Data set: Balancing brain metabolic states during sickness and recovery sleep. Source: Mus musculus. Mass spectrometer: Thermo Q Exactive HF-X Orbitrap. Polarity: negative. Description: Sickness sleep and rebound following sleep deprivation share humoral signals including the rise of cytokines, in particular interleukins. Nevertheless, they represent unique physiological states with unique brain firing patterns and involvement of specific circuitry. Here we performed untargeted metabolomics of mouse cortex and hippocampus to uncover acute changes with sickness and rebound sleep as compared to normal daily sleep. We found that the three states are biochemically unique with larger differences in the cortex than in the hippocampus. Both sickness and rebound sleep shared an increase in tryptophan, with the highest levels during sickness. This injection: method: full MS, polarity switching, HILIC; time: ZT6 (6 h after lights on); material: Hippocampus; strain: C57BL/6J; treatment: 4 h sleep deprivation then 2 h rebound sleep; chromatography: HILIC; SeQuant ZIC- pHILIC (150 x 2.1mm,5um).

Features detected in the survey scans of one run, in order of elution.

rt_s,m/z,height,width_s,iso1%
1037,112.051,2.3e6,3,-
1037,548.866,2.2e6,124,5
1037,151.040,1.8e6,36,-
1037,175.960,1.4e6,154,-
1037,332.910,4.0e5,139,-
1037,176.936,3.8e5,129,-
1038,143.108,3.6e6,11,-
1038,93.001,1.1e6,5,-
1038,174.952,8.3e5,21,-
1039,174.973,3.0e5,11,-
1040,94.991,2.1e6,3,-
1041,171.139,1.8e6,17,-
1042,121.029,4.5e6,5,-
1042,138.019,3.7e6,5,-
1043,87.045,3.3e6,10,-
1043,129.092,2.6e6,15,-
1043,174.938,8.1e5,35,-
1043,216.925,6.4e5,61,-
1044,174.975,8.8e5,20,-
1044,174.936,5.2e5,11,-
1046,94.981,4.3e6,8,-
1046,138.020,3.7e6,7,-
1046,143.108,3.5e6,9,-
1046,78.959,3.2e6,7,-
1046,174.961,1.1e6,107,-
1046,156.950,3.0e5,32,-
1049,96.970,2.2e6,9,-
1050,93.034,4.8e6,11,-
1050,84.009,1.5e6,19,-
1050,166.994,1.4e6,14,4
1050,179.056,9.4e5,14,-
1052,87.045,3.5e6,12,-
1052,96.969,2.2e6,3,-
1052,174.962,5.5e5,10,-
1053,94.981,4.6e6,7,-
1053,174.959,2.2e6,5,-
1053,176.961,1.5e6,51,-
1055,112.052,2.6e6,9,-
1055,151.040,1.8e6,50,-
1055,171.139,1.7e6,20,-
1055,179.056,1.0e6,11,-
1055,174.963,3.9e5,12,-
1056,93.034,4.6e6,5,-
1056,121.029,4.5e6,14,-
1056,143.108,3.4e6,5,-
1056,78.959,3.2e6,16,-
1056,174.936,4.2e5,8,-
1057,84.009,1.5e6,12,-
1058,89.024,1.2e6,25,-
1058,174.952,1.1e6,27,-
1058,214.937,1.0e6,18,-
1058,174.939,8.0e5,11,-
1058,350.910,3.0e5,8,-
1059,196.938,2.9e6,5,-
1059,73.029,2.3e6,16,-
1059,352.925,8.2e5,144,-
1060,174.975,8.1e5,20,-
1061,94.990,2.2e6,9,-
1063,143.108,3.6e6,7,-
1063,96.969,2.2e6,11,-
1064,101.061,4.3e6,23,-
1064,138.020,3.9e6,8,-
1064,87.045,3.4e6,11,-
1064,129.092,2.6e6,34,-
1064,84.009,1.6e6,6,-
1064,93.001,1.1e6,30,-
1065,351.924,8.3e5,143,-
1066,157.123,4.4e6,7,-
1066,85.029,6.7e5,56,-
1068,93.034,4.7e6,12,-
1068,121.029,4.4e6,8,-
1068,96.969,2.2e6,16,-
1068,171.139,1.8e6,20,-
1069,219.175,3.9e6,15,-
1069,143.108,3.6e6,9,-
1069,87.731,3.1e5,144,-
1070,138.019,3.9e6,8,-
1070,78.959,3.0e6,10,-
1072,94.990,2.1e6,7,-
1074,73.029,2.3e6,21,-
1075,93.001,1.1e6,8,-
1076,219.175,3.6e6,6,-
1076,196.938,2.6e6,14,-
1077,87.045,3.4e6,8,-
1077,112.051,2.6e6,30,-
1077,134.047,1.4e6,73,-
1077,179.056,1.1e6,14,-
1078,101.061,4.3e6,8,-
1078,138.019,3.8e6,11,-
1078,89.024,1.2e6,12,-
1078,126.031,4.3e5,112,-
1078,548.854,4.2e5,116,-
1078,166.051,3.0e5,665,-
1079,143.108,3.6e6,18,-
1079,726.794,1.1e6,109,-
1079,115.040,9.7e5,162,-
1079,174.937,7.6e5,12,-
1081,174.964,3.6e5,7,-
1083,93.034,4.6e6,16,-
1084,87.045,3.2e6,10,-
1084,78.959,3.1e6,18,-
1084,96.969,2.1e6,11,-
1084,174.041,1.4e6,14,-
1086,129.092,2.4e6,3,-
1087,219.175,3.7e6,6,-
1087,702.849,6.5e5,112,-
1087,174.962,4.5e5,9,-
1090,94.981,4.6e6,7,-
1090,174.939,4.8e5,10,-
1091,89.024,1.4e6,12,-
1093,138.020,3.7e6,10,-
1093,179.056,1.2e6,16,-
1094,93.034,4.7e6,12,-
1094,121.029,4.4e6,27,-
1094,219.175,3.6e6,6,-
1094,171.139,1.8e6,18,-
1094,392.877,1.3e6,139,-
1094,174.938,7.3e5,21,-
1095,196.938,2.4e6,7,-
1095,112.052,2.3e6,9,-
1095,96.970,2.2e6,23,-
1095,151.040,1.9e6,14,-
1096,174.975,7.6e5,10,-
1097,101.061,4.2e6,20,-
1099,73.029,2.4e6,8,-
1100,89.024,1.7e6,15,-
1100,94.993,5.6e5,12,-
1101,87.045,3.6e6,38,-
1101,176.961,1.5e6,5,-
1101,174.952,8.9e5,23,-
1101,550.830,5.3e5,117,-
1103,374.866,5.8e5,121,-
1104,84.009,1.5e6,25,-
1105,143.108,3.5e6,14,-
1105,166.994,1.4e6,25,-
1108,174.041,2.1e6,10,-
1108,94.990,1.9e6,7,-
1109,78.959,3.0e6,5,-
1109,129.092,2.6e6,20,-
1109,112.052,2.2e6,10,-
1109,171.139,1.8e6,17,-
1109,199.170,1.1e6,712,-
1109,214.937,1.0e6,58,-
1110,89.024,4.3e6,24,4
1110,219.175,3.7e6,26,-
1110,73.029,2.5e6,19,-
1110,151.040,1.7e6,7,-
1110,176.961,1.4e6,15,-
1110,174.952,9.0e5,25,-
1113,85.029,8.3e5,33,-
1114,96.970,2.3e6,10,-
1114,158.950,3.8e5,151,-
1115,143.108,3.4e6,9,-
1119,78.959,2.9e6,10,-
1119,358.906,5.0e5,125,-
1120,174.041,2.1e6,8,-
1120,179.056,1.4e6,27,-
1120,134.047,1.3e6,20,-
1122,157.123,4.7e6,10,-
1122,112.052,2.4e6,12,-
1122,171.139,1.8e6,10,-
1122,101.024,7.3e5,184,-
1123,93.034,4.7e6,26,-
1123,138.020,3.6e6,12,-
1123,73.029,2.4e6,9,-
1123,372.890,5.7e5,139,-
1124,78.959,2.8e6,8,-
1124,84.009,1.3e6,8,-
1124,85.029,8.9e5,40,-
1126,121.029,4.5e6,8,-
1126,96.970,2.3e6,7,-
1127,73.029,2.5e6,7,-
1128,112.052,2.6e6,5,-
1128,216.925,9.1e5,90,-
1129,101.061,4.3e6,25,-
1129,96.969,2.4e6,6,-
1129,102.056,7.7e5,50,-
1130,234.936,1.5e6,112,-
1130,550.843,5.5e5,63,-
1131,146.046,3.4e5,67,-
1132,87.045,3.3e6,7,-
1132,174.952,9.7e5,34,-
1132,113.036,3.0e5,102,-
1134,166.994,1.5e6,35,-
1134,174.953,1.0e6,10,-
1135,138.020,3.7e6,8,-
1135,112.052,2.6e6,15,-
1135,84.009,1.6e6,18,-
1136,93.034,4.7e6,15,-
1136,129.092,2.6e6,26,-
1136,83.025,5.1e5,64,-
1137,174.975,7.0e5,17,-
1137,174.953,6.6e5,7,-
1138,143.108,3.6e6,23,-
1138,96.970,2.4e6,15,-
1138,94.992,1.5e6,5,-
1138,93.001,1.2e6,29,-
1138,115.040,1.0e6,35,-
1139,121.029,4.4e6,16,-
1139,174.041,2.9e6,34,-
